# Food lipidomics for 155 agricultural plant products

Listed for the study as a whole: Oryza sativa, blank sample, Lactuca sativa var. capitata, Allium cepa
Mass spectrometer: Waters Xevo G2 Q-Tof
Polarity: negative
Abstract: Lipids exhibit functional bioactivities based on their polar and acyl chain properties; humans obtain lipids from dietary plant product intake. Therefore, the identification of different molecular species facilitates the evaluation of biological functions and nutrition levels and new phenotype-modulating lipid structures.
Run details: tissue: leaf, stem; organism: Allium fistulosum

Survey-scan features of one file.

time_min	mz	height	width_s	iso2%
3.00	199.8040	3.4e2	1	-
3.00	106.0398	3.2e2	3	-
3.00	670.4644	2.6e2	2	-
3.00	263.8877	2.3e2	1	-
3.00	144.8824	3.8e2	3	-
3.01	693.4355	3.9e2	2	-
3.01	142.8841	2.5e2	4	-
3.02	671.4712	3.6e2	2	-
3.02	281.2468	2.4e2	2	-
3.02	833.5176	1.8e2	1	-
3.03	672.4565	5.5e2	2	-
3.03	200.8623	1.9e2	1	-
3.03	136.0521	1.9e2	2	-
3.03	261.8932	4.8e2	4	-
3.03	101.9321	3.8e2	2	-
3.03	322.7204	3.5e2	3	-
3.03	144.8815	2.9e2	5	-
3.03	137.0098	2.7e2	3	-
3.03	324.7090	2.5e2	3	-
3.04	320.7168	3.4e2	3	-
3.05	160.8385	3.0e2	1	-
3.05	132.8694	2.4e2	3	-
3.05	673.4885	2.2e2	3	-
3.05	297.8720	1.8e2	2	-
3.05	645.4187	1.8e2	2	-
3.05	223.8382	2.5e2	2	-
3.06	221.8395	6.8e2	2	-
3.06	859.5615	5.2e2	4	-
3.06	106.0401	2.1e2	2	-
3.06	671.4534	5.9e2	3	-
3.06	670.4592	3.4e2	2	-
3.07	174.9574	6.5e2	2	-
3.07	692.4462	2.8e2	2	-
3.07	137.0064	2.2e2	2	-
3.07	691.4338	2.8e2	5	-
3.07	399.9305	2.2e2	3	-
3.08	318.7212	2.8e2	4	-
3.08	144.9240	2.3e2	4	-
3.08	670.4432	3.0e2	2	-
3.09	257.8204	3.4e2	6	-
3.09	219.8438	8.0e2	3	-
3.09	123.0557	3.7e2	1	-
3.09	263.8852	3.4e2	1	-
3.11	858.5518	6.6e2	4	-
3.11	849.5057	1.9e2	5	-
3.12	320.7149	3.0e2	7	-
3.12	788.5065	2.1e2	4	-
3.13	852.5072	5.5e2	3	-
3.13	156.9818	3.1e2	2	-
3.13	227.7931	2.0e2	6	-
3.14	322.7240	1.9e2	5	-
3.15	144.8826	3.3e2	3	-
3.15	324.7162	2.4e2	4	-
3.16	633.4401	2.3e2	3	-
3.16	670.4548	2.1e2	6	-
3.18	838.6922	3.2e2	3	-
3.18	981.3634	2.5e2	3	-
3.20	199.8052	7.3e2	6	-
3.21	938.4143	5.7e2	3	-
3.21	905.4754	5.1e2	5	-
3.21	788.4739	3.9e2	4	-
3.22	853.4892	6.2e2	5	-
3.22	834.5469	7.5e2	5	-
3.22	160.8447	2.7e2	11	-
3.23	503.3489	7.1e2	4	-
3.23	109.0392	5.1e2	7	-
3.23	959.4148	1.9e2	2	-
3.23	504.3359	1.8e2	3	-
3.24	834.5543	6.8e2	5	-
3.24	101.9370	4.8e2	2	-
3.24	144.8843	3.6e2	3	-
3.24	825.4924	3.4e2	4	-
3.24	137.0113	2.0e2	5	-
3.24	153.8676	1.9e2	5	-
3.25	693.4651	5.4e2	3	-
3.25	670.4652	3.5e2	3	-
3.26	818.5546	3.9e2	5	-
3.27	697.4765	2.4e2	3	-
3.27	197.8064	5.9e2	2	-
3.27	816.5401	4.7e2	3	-
3.28	599.3888	5.3e2	3	-
3.28	609.4349	4.4e2	4	-
3.28	261.9925	2.6e2	5	-
3.28	200.8564	2.6e2	3	-
3.28	142.8805	4.3e2	2	-
3.28	261.8954	2.9e2	2	-
3.28	725.4816	2.1e2	5	-
3.29	724.2539	1.9e2	3	-
3.29	599.4015	4.0e2	1	-
3.29	225.7965	2.7e2	2	-
3.30	619.4292	4.2e2	3	-
3.30	693.4278	2.9e2	2	-
3.30	259.8202	1.8e2	2	-
3.30	767.4814	4.3e2	3	-
3.31	197.8089	7.9e2	8	-
3.31	162.8397	6.0e2	2	-
3.31	148.0500	2.6e2	1	-
3.32	669.4471	6.6e2	6	-
3.32	255.8225	5.5e2	2	-
3.32	101.9345	4.3e2	2	-
3.32	818.5351	3.2e2	3	-
3.32	116.9271	3.0e2	3	-
3.32	137.0104	2.1e2	2	-
3.32	263.8950	1.9e2	3	-
3.32	219.9495	2.1e2	2	-
3.32	633.4398	7.6e2	2	-
3.32	760.4456	4.5e2	2	-
3.33	837.5267	4.4e2	2	-
3.33	383.1898	4.3e2	2	-
3.33	257.8231	4.1e2	2	-
3.33	500.3798	2.9e2	2	-
3.33	324.7116	1.9e2	7	-
3.33	738.5035	3.6e2	5	-
3.33	402.1577	3.0e2	2	-
3.33	625.4025	2.2e2	2	-
3.34	412.1988	3.7e2	2	-
3.34	320.7215	2.7e2	3	-
3.34	748.5191	5.4e2	1	-
3.34	671.4617	3.0e2	4	-
3.34	106.0427	1.9e2	4	-
3.35	824.5486	7.6e2	4	-
3.35	320.7171	4.3e2	9	-
3.35	1143.6211	3.9e2	2	83
3.35	697.4833	2.4e2	2	-
3.37	968.5627	4.0e2	5	-
3.39	940.4299	7.4e2	4	-
3.42	857.4935	5.0e2	6	-
3.42	651.4545	1.8e2	4	-
3.43	827.4971	5.9e2	7	-
3.43	806.5047	3.9e2	3	-
3.43	672.4798	2.3e2	4	-
3.44	531.3576	7.1e2	5	-
3.45	1055.6733	3.7e2	3	-
3.47	142.8824	3.7e2	5	-
3.47	828.5076	2.5e2	5	-
3.47	101.9388	2.4e2	4	-
3.54	1575.9825	4.7e2	12	-
3.58	324.7114	2.2e2	28	-
3.60	791.4999	7.4e2	10	-
3.60	1577.0154	3.3e2	12	-
3.63	1490.9823	7.4e2	8	-
3.63	1511.9920	2.0e2	8	-
3.63	137.0098	2.0e2	12	-
3.64	669.4561	5.8e2	8	-
3.66	1514.0027	3.1e2	17	-
3.69	891.5303	8.1e2	6	-
3.69	884.4150	3.3e2	6	-
3.71	1515.9940	5.3e2	6	-
3.73	322.7111	4.4e2	11	-
3.79	158.9771	7.0e2	26	-
3.79	848.5279	3.7e2	10	-
3.79	142.8811	2.9e2	17	-
3.82	1491.0428	2.5e2	12	-
3.86	847.5429	3.5e2	14	-
3.86	896.4166	2.5e2	12	-
3.86	320.7172	1.8e2	14	-
3.91	1037.5802	7.7e2	8	-
3.91	1000.6186	7.3e2	9	-
3.93	790.5209	4.8e2	6	-
3.95	863.5729	3.5e2	13	-
3.95	485.2899	3.3e2	17	-
3.99	766.5366	6.2e2	13	-
3.99	1487.0319	3.1e2	8	-
4.02	788.5346	6.2e2	14	-
4.02	1522.0794	5.9e2	5	-
4.05	809.5363	3.0e2	12	-
4.08	976.6262	6.3e2	7	-
4.08	106.0387	2.8e2	11	-
4.10	144.8806	3.4e2	33	-
4.10	137.0100	3.0e2	18	-
4.13	773.5360	8.1e2	12	-
4.13	853.5909	2.7e2	13	-
4.13	871.5739	2.6e2	8	-
4.13	843.5460	2.2e2	16	-
4.15	852.5628	7.5e2	7	-
4.15	1584.1197	3.1e2	6	-
4.15	790.5063	2.3e2	16	-
4.16	279.2334	2.9e2	11	-
4.19	938.5387	7.9e2	4	-
4.19	837.5707	7.0e2	13	-
4.21	941.6194	6.7e2	6	-
4.21	693.4424	5.5e2	12	-
4.21	778.5592	4.8e2	4	-
4.21	1581.1156	4.3e2	7	-
4.21	777.5460	3.9e2	10	-
4.21	803.7005	2.3e2	13	-
4.21	875.5297	2.3e2	6	-
4.23	1013.6383	3.4e2	7	-
4.26	919.5684	3.6e2	10	-
4.30	819.5462	6.2e2	17	-
4.30	954.5970	3.6e2	8	-
4.32	845.5642	7.3e2	7	-
4.32	676.5402	6.5e2	8	-
4.32	917.5606	3.4e2	8	-
4.32	916.5417	3.0e2	15	-
4.32	856.6009	2.7e2	15	-
4.35	811.5691	4.7e2	5	-
4.35	1576.1115	4.4e2	7	-
4.37	837.5814	5.0e2	6	-
4.38	824.5441	4.1e2	6	-
4.40	842.5910	3.4e2	5	-
4.43	1014.5454	3.8e2	11	-
4.43	1006.6176	2.6e2	11	-
4.45	1085.3658	5.0e2	7	-
4.45	750.5997	3.9e2	8	-
4.47	1005.4771	6.1e2	8	-
4.47	1021.5167	4.4e2	7	-
4.47	953.0129	3.9e2	5	-
4.47	221.8390	3.2e2	7	-
4.47	1038.5887	3.1e2	7	-
4.47	1015.6696	3.0e2	3	-
4.47	219.8441	2.9e2	8	-
4.47	731.5885	1.9e2	8	-
4.47	999.5446	1.8e2	13	-
4.49	197.8074	6.7e2	8	-
4.49	1017.5226	5.7e2	9	-
4.49	320.7134	4.0e2	5	-
4.49	1063.4857	3.0e2	8	-
4.49	983.5360	2.0e2	10	-
4.51	1184.7633	3.6e2	6	-
4.53	855.5935	4.3e2	5	-
4.54	538.4260	5.9e2	4	-
4.54	785.6341	5.1e2	4	-
4.54	856.5237	4.6e2	5	-
4.54	940.5503	3.6e2	5	-
4.54	689.5082	2.0e2	3	-
4.54	1011.5178	1.8e2	4	-
4.55	806.5830	6.8e2	9	-
4.56	792.5307	3.7e2	6	-
4.56	713.5177	3.4e2	2	-
4.56	766.5373	3.2e2	4	-
4.56	942.5491	2.5e2	2	-
4.56	693.4486	2.4e2	6	-
4.56	994.5103	2.3e2	3	-
4.56	820.5489	2.2e2	2	-
4.56	124.0520	1.9e2	5	-
4.56	1005.4599	1.9e2	3	-
4.57	846.5722	3.8e2	3	-
4.57	794.5402	6.1e2	5	-
4.57	821.5737	5.9e2	8	-
4.57	685.4873	5.2e2	5	-
4.57	142.8817	3.2e2	13	-
4.57	792.5498	3.2e2	3	-
4.57	919.5730	3.1e2	2	-
4.57	880.5290	2.9e2	4	-
4.57	917.5322	2.1e2	2	-
4.58	844.6076	4.9e2	2	-
4.58	1016.6675	4.4e2	3	-
4.58	669.4522	6.5e2	27	-
4.58	841.5636	4.5e2	6	-
4.58	695.4761	3.2e2	4	-
4.58	169.8754	2.4e2	1	-
4.59	832.5333	6.4e2	3	-
4.59	822.5689	4.0e2	2	-
4.59	878.5148	3.8e2	3	-
4.59	621.4727	2.8e2	3	-
4.59	199.8039	2.8e2	6	-
4.59	740.5392	2.0e2	3	-
4.59	922.6509	5.6e2	2	-
4.59	671.4656	5.1e2	2	-
4.59	632.4944	4.1e2	5	-
4.59	813.5670	2.7e2	4	-
4.60	569.4211	5.5e2	3	-
4.60	840.5133	5.0e2	2	-
4.60	632.5042	4.4e2	4	-
4.60	955.6182	2.9e2	3	-
4.60	882.5405	2.8e2	4	-
4.60	967.5450	1.8e2	3	-
4.60	730.5768	7.7e2	2	-
4.60	180.8389	7.1e2	2	-
4.60	941.4675	5.1e2	2	-
4.60	814.5858	3.0e2	2	-
4.60	106.0384	1.8e2	4	-
4.61	833.5100	3.4e2	2	-
4.61	748.5758	2.6e2	3	-
4.61	862.4724	2.1e2	2	-
4.62	197.8059	6.5e2	4	-
4.62	219.8390	2.7e2	3	-
4.62	134.0381	2.2e2	3	-
4.62	697.4754	1.8e2	2	-
4.62	882.5580	4.9e2	4	-
4.63	526.4216	5.3e2	3	-
4.63	685.4806	4.0e2	9	-
4.63	829.5830	3.9e2	4	-
4.63	219.8486	2.5e2	8	-
4.63	817.6086	1.8e2	2	-
4.63	715.5315	5.4e2	2	-
4.63	818.5767	5.0e2	2	-
4.63	136.0521	2.8e2	5	-
4.63	670.4533	2.5e2	2	-
4.63	851.6129	2.2e2	2	-
4.64	781.6183	6.5e2	2	-
4.64	832.5129	3.7e2	1	-
4.64	425.3995	2.3e2	3	-
4.64	791.5453	2.0e2	3	-
4.64	101.9378	3.7e2	3	-
4.64	322.7169	2.9e2	8	-
4.65	820.5640	5.9e2	7	-
4.65	612.5094	3.6e2	2	-
4.65	101.9339	3.4e2	7	-
4.65	822.5493	2.8e2	4	-
4.65	946.5904	1.9e2	5	-
4.66	886.5558	5.4e2	3	-
4.66	860.5691	3.8e2	5	-
4.66	1006.6353	2.8e2	5	-
4.66	824.5357	2.7e2	5	-
4.67	199.8070	6.1e2	3	-
4.67	571.4971	6.0e2	4	-
4.67	195.8106	7.6e2	6	-
4.67	496.2803	3.9e2	5	-
4.67	847.5749	3.4e2	4	-
4.67	844.5917	3.1e2	4	-
4.67	123.0551	1.9e2	4	-
4.68	761.4624	6.4e2	4	-
4.68	779.6104	1.9e2	3	-
4.69	106.0415	1.8e2	6	-
4.71	1274.8738	7.4e2	4	-
4.71	965.5297	6.2e2	6	-
4.71	966.5316	6.2e2	6	-
4.71	695.4785	5.2e2	5	-
4.71	774.7484	4.8e2	6	-
4.71	1003.5391	3.6e2	5	-
4.71	992.5283	3.1e2	9	-
4.71	531.4011	2.7e2	5	-
4.71	806.5981	2.7e2	7	-
4.71	1013.5469	2.4e2	6	-
4.72	1002.5145	6.0e2	4	-
4.72	800.6260	5.0e2	9	-
4.72	1036.5582	2.8e2	4	-
4.72	1539.2192	2.6e2	4	-
4.72	995.5161	2.3e2	6	-
4.72	858.5765	2.2e2	7	-
4.74	968.5080	7.6e2	8	-
4.74	732.5819	4.7e2	3	-
4.74	824.5448	3.6e2	8	-
4.74	944.4882	3.0e2	6	-
4.76	842.5921	8.1e2	6	-
4.76	935.4434	6.1e2	6	-
4.76	844.6046	4.1e2	6	-
4.76	943.4824	2.6e2	8	-
4.76	153.8688	1.8e2	10	-
4.77	886.5646	6.2e2	7	-
4.77	894.5467	5.7e2	5	-
4.77	795.5729	5.1e2	7	-
4.77	599.5055	5.1e2	3	-
4.79	691.4455	3.4e2	9	-
4.79	971.4809	2.0e2	3	-
4.80	819.5576	7.9e2	3	-
4.80	913.6263	5.3e2	4	-
4.80	845.5827	4.6e2	5	-
4.80	219.8441	4.1e2	11	-
4.80	625.4610	1.9e2	3	-
4.80	199.8118	1.8e2	5	-
4.80	804.5778	6.3e2	3	-
4.80	829.5966	5.7e2	4	-
4.80	1590.2309	4.7e2	2	-
4.80	645.5117	2.2e2	4	-
4.81	714.5072	4.4e2	4	-
4.81	652.4751	3.8e2	5	-
4.82	651.4818	7.4e2	4	-
4.82	195.8120	4.7e2	3	-
4.82	999.5240	4.2e2	6	-
4.82	879.5433	2.3e2	5	-
4.82	221.8441	2.1e2	3	-
4.83	1018.6721	2.4e2	2	-
4.83	844.6021	7.2e2	8	-
4.83	846.5302	4.8e2	6	-
4.83	106.0410	4.0e2	4	-
4.83	695.4631	3.1e2	5	-
4.83	792.5352	3.0e2	7	-
4.84	187.9417	4.2e2	7	-
4.84	677.2733	3.1e2	8	-
4.86	896.5666	5.5e2	6	-
4.86	857.5768	4.8e2	6	-
4.86	320.7185	4.4e2	13	-
4.86	670.4563	3.5e2	11	-
4.89	858.5422	7.2e2	8	-
4.89	123.0542	2.2e2	7	-
4.89	803.6406	1.8e2	8	-
4.91	513.4367	4.2e2	9	-
4.91	1167.7852	3.2e2	5	-
4.93	936.5102	5.8e2	5	-
4.93	450.3448	5.5e2	10	-
4.93	845.6104	4.2e2	7	-
4.93	890.5577	2.2e2	5	-
4.93	1203.7643	2.0e2	6	-
4.93	805.5720	1.9e2	6	-
4.94	998.5300	6.9e2	9	-
4.94	826.5714	4.6e2	10	-
4.94	533.4189	3.0e2	4	-
4.95	796.6120	1.9e2	12	-
4.96	842.6424	7.5e2	4	-
4.96	693.4451	3.9e2	7	-
4.97	676.5124	6.6e2	3	-
4.97	671.4692	5.4e2	9	-
4.97	775.6070	4.3e2	5	-
4.97	999.5189	3.4e2	4	-
4.97	579.4749	3.0e2	4	-
4.98	886.5906	6.6e2	6	-
4.98	997.5225	6.2e2	16	-
